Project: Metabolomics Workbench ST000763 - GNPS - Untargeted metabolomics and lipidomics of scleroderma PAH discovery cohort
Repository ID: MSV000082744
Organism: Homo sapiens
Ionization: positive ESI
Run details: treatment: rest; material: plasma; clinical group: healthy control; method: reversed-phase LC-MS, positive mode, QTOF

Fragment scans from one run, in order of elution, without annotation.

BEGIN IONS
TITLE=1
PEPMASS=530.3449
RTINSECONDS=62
88.0772 94
100.1110 100
116.1116 37
373.2371 55
477.4056 94
513.4105 32
END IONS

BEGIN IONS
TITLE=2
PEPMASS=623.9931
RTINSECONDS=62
83.0837 8
100.1134 100
459.8228 4
623.9903 95
END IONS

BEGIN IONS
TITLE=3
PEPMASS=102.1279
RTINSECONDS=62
56.0619 1
57.0710 1
58.0685 8
60.0475 53
60.0838 11
72.0813 2
74.0986 7
85.0904 2
102.1297 100
END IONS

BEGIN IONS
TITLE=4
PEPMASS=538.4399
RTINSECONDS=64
100.1115 8
147.1125 3
272.1190 5
272.2575 100
365.1409 6
395.0969 4
451.1588 4
457.3574 4
485.4059 3
502.3976 3
503.4054 7
520.8936 3
521.2410 10
521.4059 9
END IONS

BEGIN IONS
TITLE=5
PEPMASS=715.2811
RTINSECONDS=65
437.2005 1
557.1573 6
611.1423 3
616.1752 100
655.1315 19
673.1534 2
715.2911 16
END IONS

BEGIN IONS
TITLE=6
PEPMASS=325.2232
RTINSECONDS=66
59.0626 100
98.9834 3
121.0264 3
133.0643 6
150.0281 6
155.0468 4
208.1702 2
211.1088 2
265.1630 5
267.1723 5
280.1589 2
325.2240 91
END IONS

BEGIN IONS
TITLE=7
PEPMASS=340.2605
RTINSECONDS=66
74.0975 100
98.9822 1
102.0873 1
171.0779 1
173.0961 1
211.1006 2
211.1160 1
228.0571 2
267.1753 5
284.1252 1
340.2617 55
END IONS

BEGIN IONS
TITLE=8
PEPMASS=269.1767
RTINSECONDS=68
80.9746 9
98.9859 79
100.9892 100
147.1140 3
155.0436 4
156.0487 4
157.0496 19
157.0664 3
185.1028 4
209.1141 4
211.1133 2
212.1116 3
213.1149 22
269.1805 39
END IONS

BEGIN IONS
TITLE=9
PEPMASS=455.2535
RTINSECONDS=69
59.0635 50
100.1119 1
119.0844 4
133.0626 1
133.0708 1
395.1325 1
455.2499 100
END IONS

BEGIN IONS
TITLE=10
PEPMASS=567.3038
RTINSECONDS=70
100.1140 3
289.1514 46
301.1393 100
384.2582 6
447.1378 4
507.2486 11
508.2475 33
END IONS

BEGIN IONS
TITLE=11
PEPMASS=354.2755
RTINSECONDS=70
88.0763 13
88.1135 100
98.9850 11
155.0466 4
211.1088 7
267.1741 16
354.2766 40
END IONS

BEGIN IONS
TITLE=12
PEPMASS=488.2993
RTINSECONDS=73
119.0849 30
133.0655 25
135.0801 13
231.1008 22
249.1102 42
291.1573 12
295.1200 9
309.1708 15
415.2135 50
417.3727 13
435.3813 15
471.2576 10
471.2792 20
488.3028 100
END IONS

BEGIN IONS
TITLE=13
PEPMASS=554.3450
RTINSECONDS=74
100.1126 11
119.0871 4
365.2320 8
413.2701 10
455.2420 14
495.1691 2
501.3965 3
519.4074 5
537.3090 2
537.3403 11
537.3701 2
537.4161 4
542.3182 8
554.3492 100
END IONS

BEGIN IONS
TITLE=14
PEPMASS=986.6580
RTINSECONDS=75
483.2411 1
498.1258 1
520.3405 2
526.3391 1
542.3171 15
543.3264 1
544.3344 4
557.1743 1
566.3322 2
614.2136 1
616.1741 35
950.5858 1
969.6384 5
986.6636 100
END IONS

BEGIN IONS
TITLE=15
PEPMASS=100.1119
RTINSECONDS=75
53.0420 4
55.0579 100
83.0877 73
100.1139 63
END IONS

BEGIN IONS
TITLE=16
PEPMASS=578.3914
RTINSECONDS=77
104.1079 2
184.0736 14
451.1671 3
502.3281 6
520.3405 100
561.2704 2
578.3939 16
END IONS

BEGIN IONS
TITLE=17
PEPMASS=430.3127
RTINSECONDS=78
58.0696 14
100.1144 94
113.0597 15
133.0631 11
142.1608 100
185.0867 4
202.1795 57
END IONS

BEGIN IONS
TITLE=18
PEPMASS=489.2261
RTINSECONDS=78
59.0618 7
59.0677 2
472.2683 5
489.2286 100
END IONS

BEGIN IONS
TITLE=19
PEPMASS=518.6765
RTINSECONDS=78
88.0789 31
88.1144 40
100.1137 100
104.1069 13
119.0895 5
184.0646 47
281.0776 22
431.1657 27
459.2290 28
459.2547 56
483.3541 14
END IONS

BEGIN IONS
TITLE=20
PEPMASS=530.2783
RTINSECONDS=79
55.0559 1
83.0861 2
88.0746 2
88.1123 1
100.1127 34
103.0385 1
281.2477 1
317.2657 1
389.2661 26
431.1735 11
479.1913 1
495.4207 2
520.3362 1
530.2798 100
END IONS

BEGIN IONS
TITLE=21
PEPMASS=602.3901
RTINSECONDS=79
104.1079 4
184.0721 11
483.2328 1
486.2822 3
503.2916 3
526.3300 3
542.2977 3
542.3351 2
544.3369 100
602.3950 13
END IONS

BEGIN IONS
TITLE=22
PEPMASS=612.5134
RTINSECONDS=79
83.0904 31
100.1137 100
317.2636 22
513.3054 14
541.4221 58
542.3338 14
552.3471 29
559.4285 74
559.4669 44
577.4479 60
595.2828 46
595.3517 46
595.4085 30
END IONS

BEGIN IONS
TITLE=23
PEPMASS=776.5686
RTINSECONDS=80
89.0611 1
133.0859 2
177.1127 2
221.1376 1
309.1900 1
547.3457 1
558.1668 1
591.3604 13
613.1663 1
616.1772 13
617.1798 52
716.2874 5
759.5377 2
776.5737 100
END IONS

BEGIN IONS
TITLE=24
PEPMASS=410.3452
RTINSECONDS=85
100.1246 35
132.1378 6
195.1320 14
239.1497 100
268.1630 33
308.1434 17
333.2756 9
349.1547 19
350.1710 50
357.2795 19
393.2645 20
393.2911 15
393.3055 7
393.3277 47
END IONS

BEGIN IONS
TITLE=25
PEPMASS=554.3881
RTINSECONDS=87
100.1137 1
184.0733 40
313.2748 1
478.3325 4
496.3381 100
516.2246 1
519.4107 2
554.3917 15
END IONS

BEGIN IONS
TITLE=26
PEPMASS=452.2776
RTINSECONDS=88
55.0584 4
83.0860 13
100.1136 84
157.0991 8
375.3148 6
392.1943 6
452.2793 100
END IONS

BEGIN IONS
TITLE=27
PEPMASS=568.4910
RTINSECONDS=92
83.0865 2
100.1139 11
104.1075 6
146.9821 4
184.0789 2
363.2848 3
465.2458 3
469.2603 2
469.3966 2
496.3482 4
509.2635 100
509.3121 2
534.3147 2
568.4955 26
END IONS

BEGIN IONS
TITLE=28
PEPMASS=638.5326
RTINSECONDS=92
83.0876 1
100.1133 18
184.0731 9
300.2841 5
459.2613 2
478.2539 3
496.3395 12
497.3570 1
521.4250 3
534.2900 23
560.3749 1
578.3362 3
578.3812 7
638.5302 100
END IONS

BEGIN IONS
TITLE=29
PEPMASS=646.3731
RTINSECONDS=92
89.0634 1
100.1127 4
119.0870 4
135.0899 2
279.1167 1
413.1858 2
413.2053 1
460.2758 2
460.2963 1
461.2872 7
547.2661 12
584.2872 5
629.4807 2
646.3721 100
END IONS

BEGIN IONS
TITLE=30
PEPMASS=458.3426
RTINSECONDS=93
89.0588 7
93.0743 3
100.1108 7
121.0676 10
133.0841 7
165.0914 5
247.2039 3
263.2404 3
291.2320 13
315.1842 69
405.3308 6
441.2385 16
441.3203 87
458.3493 100
END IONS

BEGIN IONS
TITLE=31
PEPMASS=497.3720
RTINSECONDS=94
86.0972 5
104.1082 22
105.1109 7
125.0002 7
166.0633 3
184.0736 100
185.0763 33
258.1127 3
313.2756 2
314.2775 6
420.2577 3
479.3323 54
495.7668 3
END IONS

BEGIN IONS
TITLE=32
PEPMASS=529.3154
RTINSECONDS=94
104.1057 5
388.2927 24
511.3200 3
529.3092 100
END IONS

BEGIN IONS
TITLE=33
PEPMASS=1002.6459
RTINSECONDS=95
104.1069 1
459.2411 1
478.3464 1
496.3287 4
496.3554 3
497.3501 1
510.3515 1
518.3217 3
534.2973 4
536.3061 1
669.3362 1
991.6693 12
999.6376 2
1002.6535 100
END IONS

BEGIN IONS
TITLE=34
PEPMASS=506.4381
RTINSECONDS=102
83.0840 1
83.0894 1
100.1130 23
239.1464 5
365.3128 1
407.3167 1
407.3375 1
423.2328 3
433.1522 2
433.1707 2
446.1877 1
461.1587 1
461.1817 6
506.4389 100
END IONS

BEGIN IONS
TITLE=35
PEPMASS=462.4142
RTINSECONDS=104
83.0868 4
100.1129 32
223.0522 4
279.1123 3
281.1778 6
282.1800 3
341.0148 4
342.2112 5
389.1320 9
427.3167 3
434.1564 6
445.1248 5
445.1876 17
462.4146 100
END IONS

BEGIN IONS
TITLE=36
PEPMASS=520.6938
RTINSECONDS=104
86.0979 2
100.1126 43
104.1119 12
146.9773 7
184.0713 100
403.3116 12
457.1927 10
461.2481 41
496.3482 10
502.3141 14
502.3372 20
502.3929 20
503.2399 66
503.4084 15
END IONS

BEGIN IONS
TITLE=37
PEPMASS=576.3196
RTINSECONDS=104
100.1126 12
147.0214 2
165.0298 5
183.0431 12
229.0021 34
379.1069 8
417.1491 3
435.1698 92
475.7069 3
477.2147 100
515.1630 3
520.3293 4
559.3067 4
576.3193 86
END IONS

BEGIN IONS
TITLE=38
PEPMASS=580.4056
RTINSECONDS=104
104.1074 2
184.0739 12
504.3431 6
522.3550 100
580.4069 16
END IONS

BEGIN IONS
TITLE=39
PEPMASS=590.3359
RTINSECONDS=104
100.1131 6
117.0110 1
147.0194 1
165.0308 4
183.0425 9
229.0036 28
379.1113 7
417.1663 3
435.1689 100
491.2316 40
510.4358 2
530.1148 2
555.2718 1
590.3342 55
END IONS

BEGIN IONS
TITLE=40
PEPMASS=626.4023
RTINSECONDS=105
95.0864 4
100.1138 11
113.0963 67
212.2056 5
463.2149 15
463.2299 5
485.2672 29
514.3051 8
514.3242 4
527.3017 11
544.3373 60
566.3239 6
609.2327 4
626.4016 100
END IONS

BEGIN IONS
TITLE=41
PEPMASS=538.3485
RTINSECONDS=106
100.1131 30
259.0116 21
263.1283 18
305.1734 22
439.2479 41
465.1698 11
467.3921 7
478.2057 9
480.3416 40
485.4073 5
503.4148 15
521.4168 12
521.4430 9
538.3525 100
END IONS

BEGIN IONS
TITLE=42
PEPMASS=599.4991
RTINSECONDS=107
59.0638 16
100.1143 4
184.0760 2
203.1781 1
219.1693 3
281.1303 1
319.1946 13
373.1791 1
470.2226 1
489.2514 1
500.3092 1
500.3401 1
581.3606 1
599.4951 100
END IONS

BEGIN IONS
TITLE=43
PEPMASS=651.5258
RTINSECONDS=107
59.0653 8
184.0703 2
349.2033 2
383.2402 2
463.2170 2
471.3722 7
472.3451 2
472.3693 13
491.3288 2
548.2068 6
591.2776 4
591.2998 3
591.3408 5
651.5234 100
END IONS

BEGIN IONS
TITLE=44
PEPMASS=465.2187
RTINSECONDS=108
119.0875 9
131.0922 6
147.0879 5
197.0706 13
220.1253 22
222.1418 6
223.1477 12
223.1689 9
235.1474 100
237.1636 23
278.1554 7
281.1040 14
313.1328 13
331.1437 69
END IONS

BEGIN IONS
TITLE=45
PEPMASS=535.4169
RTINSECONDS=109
59.0621 13
104.1041 9
119.0867 29
119.0975 7
120.0886 14
255.1602 26
339.2814 12
363.1793 4
475.2717 52
476.2148 38
477.1901 10
518.2293 10
518.2527 100
518.2849 24
END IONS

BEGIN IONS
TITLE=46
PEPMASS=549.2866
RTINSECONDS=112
59.0631 9
104.1087 3
119.0858 4
133.0616 2
184.0704 4
185.0782 3
229.0078 1
297.1216 1
435.1730 3
437.1876 4
490.2468 5
532.2565 4
532.2734 10
549.2916 100
END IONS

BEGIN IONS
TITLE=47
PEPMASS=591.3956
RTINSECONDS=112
100.1129 5
101.1126 5
165.0318 3
183.0415 8
229.0018 28
230.0079 6
379.1050 4
380.1092 4
418.1599 2
435.1694 56
436.1713 100
491.2297 6
492.2333 23
533.3442 3
END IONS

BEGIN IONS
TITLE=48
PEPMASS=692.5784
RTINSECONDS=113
100.1133 15
184.0744 2
279.2356 1
523.3462 1
532.3484 2
557.4534 2
575.4650 2
630.2948 2
630.3251 2
632.4199 2
634.4103 4
674.4443 2
690.4034 1
692.5790 100
END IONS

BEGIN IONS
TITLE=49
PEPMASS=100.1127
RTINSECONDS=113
53.0415 4
55.0577 100
83.0877 67
100.1143 58
END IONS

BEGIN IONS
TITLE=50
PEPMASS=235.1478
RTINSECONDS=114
179.1029 17
193.1005 12
204.1018 3
205.1008 29
219.1193 6
220.1242 100
235.1457 82
END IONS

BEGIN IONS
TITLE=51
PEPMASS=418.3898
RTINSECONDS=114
55.0579 5
83.0881 11
88.0781 4
88.1165 5
100.1118 57
133.0625 2
159.0819 9
319.1812 4
345.2147 17
401.3578 4
418.3870 100
END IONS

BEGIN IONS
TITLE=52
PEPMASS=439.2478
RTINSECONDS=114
111.0464 4
119.0873 5
135.0801 14
149.0899 3
159.1135 4
161.1343 5
171.1128 4
207.1061 5
263.1270 12
305.1796 3
319.1947 55
337.2057 3
379.2166 23
439.2481 100
END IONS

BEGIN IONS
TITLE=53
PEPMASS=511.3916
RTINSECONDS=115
86.0976 4
104.1075 20
105.1106 5
125.0002 6
166.0622 2
184.0732 100
185.0764 31
258.1107 2
328.2928 6
434.2747 3
493.3474 50
509.7327 3
END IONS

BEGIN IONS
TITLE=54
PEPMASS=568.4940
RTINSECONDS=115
104.1077 2
184.0732 12
492.3437 7
510.3553 100
END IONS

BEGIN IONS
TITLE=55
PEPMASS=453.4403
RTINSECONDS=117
55.0579 6
62.9902 5
83.0861 10
89.0655 3
100.1140 58
101.1171 13
239.1560 9
266.1488 7
319.2970 12
336.3296 42
418.3350 27
453.4431 100
END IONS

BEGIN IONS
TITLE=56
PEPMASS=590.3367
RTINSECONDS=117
59.0641 3
88.1133 2
100.1128 4
147.0244 2
183.0424 4
229.0029 17
379.1027 4
435.1687 64
473.2636 3
491.2322 12
531.2712 3
532.3394 9
534.2705 2
590.3293 100
END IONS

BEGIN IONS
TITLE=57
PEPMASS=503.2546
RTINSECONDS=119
83.0554 6
129.0689 4
171.1116 3
171.1194 1
227.0449 3
231.0735 3
241.1950 3
257.0568 11
283.1136 1
313.1166 27
391.1289 6
435.1758 6
447.1945 43
503.2523 100
END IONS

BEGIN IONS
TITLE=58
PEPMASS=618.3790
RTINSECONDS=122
88.0772 29
88.1139 50
119.0860 30
133.0653 8
235.1493 3
263.1280 13
307.1182 4
397.2006 15
411.1794 8
531.2729 100
616.3711 2
END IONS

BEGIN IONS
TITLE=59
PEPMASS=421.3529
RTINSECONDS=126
89.0634 13
133.0903 30
177.1119 26
237.1301 15
239.1490 100
256.9928 14
279.2124 9
313.9981 28
322.2123 10
338.2244 13
361.2251 74
385.3114 11
403.3112 33
421.3471 96
END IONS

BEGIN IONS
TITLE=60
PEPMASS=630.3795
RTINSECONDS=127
83.0878 3
100.1139 23
119.0870 29
133.0660 9
235.1490 3
237.1641 2
243.1029 2
263.1291 16
307.1189 6
397.2020 20
411.1810 10
531.2739 84
628.3694 3
630.3766 100
END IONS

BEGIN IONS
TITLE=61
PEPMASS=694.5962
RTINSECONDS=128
83.0890 2
100.1132 14
164.1216 2
184.0741 5
377.2041 1
378.2003 2
573.4119 3
574.4143 19
577.4808 3
579.5338 20
633.4367 2
634.4011 3
634.4423 16
694.5947 100
END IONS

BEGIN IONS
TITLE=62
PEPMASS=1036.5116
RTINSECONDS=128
119.0871 4
133.0649 1
263.1288 2
307.1173 2
397.2017 6
411.1799 3
489.2154 2
531.2747 100
547.2693 2
548.2998 43
1036.5059 35
END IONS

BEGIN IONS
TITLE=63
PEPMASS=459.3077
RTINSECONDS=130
104.9968 1
143.0558 2
162.0320 1
279.2176 51
339.1770 3
339.2377 17
339.2475 5
339.2764 5
399.1715 6
399.2271 1
399.3011 37
399.3379 13
417.1596 3
459.3073 100
END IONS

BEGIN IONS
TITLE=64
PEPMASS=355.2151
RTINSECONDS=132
98.9774 1
295.1952 100
296.1971 2
338.1767 1
355.2147 12
END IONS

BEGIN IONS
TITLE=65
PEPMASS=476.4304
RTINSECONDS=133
83.0852 3
100.1132 25
195.1224 3
295.1945 51
296.1971 100
355.2136 16
356.2170 34
356.2586 12
364.1830 5
416.2152 3
416.2764 4
416.3188 3
459.2847 6
476.4297 84
END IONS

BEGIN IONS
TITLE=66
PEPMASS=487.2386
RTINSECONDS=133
149.0361 5
151.0580 3
217.1013 20
235.1087 33
281.0700 16
300.0291 6
430.0893 16
430.1118 2
487.2381 100
END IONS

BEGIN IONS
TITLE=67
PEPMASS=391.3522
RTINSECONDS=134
57.0704 1
59.0640 18
71.0868 2
81.0690 2
121.0315 2
149.0227 100
165.1049 2
167.0375 12
207.1007 6
279.1531 14
END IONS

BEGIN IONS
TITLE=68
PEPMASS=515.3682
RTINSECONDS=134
100.1135 15
101.1178 6
119.0876 6
120.0931 7
247.1675 11
265.1793 24
273.1816 23
291.1853 3
291.1923 9
415.2283 6
416.2137 20
455.1522 3
455.1800 9
515.3671 100
END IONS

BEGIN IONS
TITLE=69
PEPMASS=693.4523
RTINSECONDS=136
100.1120 1
184.0734 1
437.2204 2
505.3614 2
573.4149 12
575.4606 1
633.1740 3
633.2999 1
633.3370 2
633.3851 1
633.4367 22
633.4819 1
676.3494 1
693.4536 100
END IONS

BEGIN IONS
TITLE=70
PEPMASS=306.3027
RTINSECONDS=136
57.0706 4
71.0943 1
85.1023 3
88.1128 11
89.0624 41
107.0718 100
108.0833 7
113.0616 2
158.0081 4
171.1354 7
219.1834 4
289.2473 4
289.2739 72
306.2985 35
END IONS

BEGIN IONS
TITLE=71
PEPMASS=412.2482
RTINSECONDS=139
55.0590 2
83.0884 10
100.1135 57
292.0410 1
328.0771 5
370.1428 10
395.1771 5
412.2486 100
END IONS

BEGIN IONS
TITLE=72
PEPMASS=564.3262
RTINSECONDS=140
100.1130 5
220.1263 10
223.1498 10
225.0664 3
235.1478 41
236.1190 3
237.1650 8
299.1124 3
313.1303 5
331.1445 60
465.2173 17
504.2483 2
505.2413 9
564.3247 100
END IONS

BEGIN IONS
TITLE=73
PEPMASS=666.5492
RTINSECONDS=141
100.1128 9
184.0721 17
371.2220 5
503.2378 2
506.2597 2
506.3079 3
506.3500 2
524.3747 9
546.3671 6
562.3152 25
567.4639 3
621.2899 5
621.3246 2
666.5482 100
END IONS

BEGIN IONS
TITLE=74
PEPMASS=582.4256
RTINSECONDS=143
104.1073 2
184.0736 11
506.3576 8
524.3703 100
582.4203 14
END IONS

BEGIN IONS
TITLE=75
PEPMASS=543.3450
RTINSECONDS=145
86.1001 2
104.1079 7
240.0985 2
341.3007 3
395.1780 8
439.1865 3
447.2039 7
459.2141 4
483.1953 2
506.3031 3
506.3605 25
513.8090 5
526.4296 3
543.3442 100
END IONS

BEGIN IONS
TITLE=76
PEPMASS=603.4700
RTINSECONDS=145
100.1131 7
101.1128 3
321.2100 100
377.0946 2
378.0909 1
395.1753 1
433.1558 5
434.1562 12
542.2238 1
542.2436 1
603.4655 82
END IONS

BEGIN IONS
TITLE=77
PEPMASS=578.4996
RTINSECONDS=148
100.1132 9
119.0846 2
120.0885 1
133.0660 1
283.1753 2
413.1889 1
479.3915 1
518.3384 1
522.3687 1
532.2725 1
533.2861 11
542.4786 1
560.4823 2
578.4984 100
END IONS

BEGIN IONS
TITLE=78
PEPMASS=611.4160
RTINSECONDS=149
184.0792 5
277.2158 4
356.0724 3
507.2003 4
524.3547 4
524.3798 14
551.2085 3
551.2549 4
551.3411 3
576.4566 9
576.4835 8
593.4729 4
594.4893 8
611.4110 100
END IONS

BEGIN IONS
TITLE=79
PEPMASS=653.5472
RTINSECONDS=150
59.0630 14
88.0778 11
88.1107 2
171.1026 2
184.0746 3
525.1849 2
554.3454 2
580.2252 3
581.2417 21
593.3159 2
635.3850 2
636.2997 4
637.3092 60
653.5404 100
END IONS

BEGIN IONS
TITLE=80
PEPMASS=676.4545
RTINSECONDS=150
184.0722 4
557.1611 5
616.1746 100
676.4561 17
END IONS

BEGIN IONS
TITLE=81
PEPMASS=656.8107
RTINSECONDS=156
337.0264 2
394.0872 2
525.1816 5
526.1830 4
527.1856 7
581.2441 15
582.2469 8
583.2488 33
637.3062 36
638.3090 3
639.3107 100
640.3208 4
654.3348 4
656.8096 8
END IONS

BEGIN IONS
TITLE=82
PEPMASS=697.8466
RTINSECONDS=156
100.1129 5
101.1153 1
337.0263 2
393.0904 2
469.1155 2
525.1786 10
581.2402 30
582.2392 5
582.2609 2
637.3043 100
638.3085 22
659.2859 69
660.2949 4
697.8535 11
END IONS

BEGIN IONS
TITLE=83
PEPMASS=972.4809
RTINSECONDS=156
525.1808 2
581.2437 14
637.3055 100
638.3122 2
654.3316 27
972.4794 18
END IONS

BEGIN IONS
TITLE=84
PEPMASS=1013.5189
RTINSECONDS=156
100.1144 2
525.1785 2
581.2448 12
637.3066 100
638.3066 2
654.3336 19
736.4108 93
737.4161 3
974.9256 8
1013.5192 32
END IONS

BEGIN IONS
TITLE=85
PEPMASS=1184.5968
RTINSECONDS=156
119.0865 3
133.0656 1
263.1276 2
307.1188 2
397.2022 6
411.1807 3
531.2752 100
548.3022 11
637.3026 9
654.3303 3
1184.6012 42
END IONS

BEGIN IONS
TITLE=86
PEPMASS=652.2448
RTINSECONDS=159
184.0722 2
579.2250 9
592.1569 2
635.2911 100
644.3289 4
END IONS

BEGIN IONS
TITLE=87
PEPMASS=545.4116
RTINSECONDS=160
321.2388 1
425.0482 2
445.3305 3
527.4266 7
545.4167 100
END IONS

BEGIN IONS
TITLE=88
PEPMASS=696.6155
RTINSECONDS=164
59.0629 1
83.0874 1
100.1131 16
281.2475 3
299.2591 1
309.2784 8
317.2695 2
579.4893 1
579.5093 1
581.5443 1
636.3987 1
636.4582 5
679.4972 3
696.6115 100
END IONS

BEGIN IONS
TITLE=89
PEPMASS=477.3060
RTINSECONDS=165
59.0637 40
100.1130 11
217.1189 21
218.1287 21
219.1255 37
249.1831 11
283.0475 35
284.0623 30
460.1940 100
477.3105 35
END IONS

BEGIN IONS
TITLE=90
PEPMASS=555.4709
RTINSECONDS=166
59.0637 20
100.1135 11
101.1174 2
420.1855 9
421.1859 4
495.3307 2
495.3448 1
501.4561 2
519.4785 4
538.4066 3
538.4435 3
555.4774 100
END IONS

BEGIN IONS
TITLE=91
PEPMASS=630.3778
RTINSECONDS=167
83.0870 2
100.1134 30
119.0861 21
133.0654 5
235.1482 2
243.1017 1
263.1283 9
307.1175 4
397.2018 14
411.1793 6
531.2748 89
630.3790 100
END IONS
